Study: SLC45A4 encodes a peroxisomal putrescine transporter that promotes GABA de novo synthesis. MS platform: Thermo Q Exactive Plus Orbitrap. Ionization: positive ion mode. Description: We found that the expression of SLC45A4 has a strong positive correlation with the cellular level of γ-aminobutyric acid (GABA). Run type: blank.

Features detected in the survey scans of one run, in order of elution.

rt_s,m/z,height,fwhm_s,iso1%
280,278.955,2.2e4,4,-
280,221.138,2.1e4,4,-
280,448.290,2.1e4,9,-
281,162.969,2.4e4,5,-
281,109.101,2.2e4,13,-
281,227.211,2.2e4,5,-
281,141.998,3.2e4,178,-
282,218.138,2.7e4,5,-
282,268.980,2.5e4,10,-
283,186.024,2.7e4,8,-
283,372.318,2.6e4,10,-
283,197.157,2.5e4,6,-
283,306.300,2.1e4,3,-
283,340.021,2.4e4,9,-
283,207.078,2.3e4,7,-
283,480.978,2.0e4,5,-
283,91.055,2.6e4,12,-
283,226.047,2.2e4,3,-
284,112.076,2.7e4,18,-
284,180.102,2.1e4,9,-
284,385.942,2.1e4,5,-
284,164.115,2.3e4,7,-
284,195.031,2.1e4,4,-
284,238.180,2.4e4,6,-
284,227.175,2.1e4,2,-
285,161.096,2.5e4,5,-
285,184.096,2.4e4,15,-
285,166.107,2.2e4,10,-
285,187.192,2.2e4,7,-
285,294.206,2.4e4,4,-
285,144.175,2.2e4,3,-
285,151.123,2.1e4,11,-
286,239.665,2.9e4,4,-
286,308.206,2.3e4,6,-
286,356.990,2.2e4,4,-
286,107.120,2.9e4,14,-
286,200.164,2.4e4,4,-
286,282.191,2.4e4,5,-
286,103.087,2.1e4,6,-
286,300.965,3.0e4,32,-
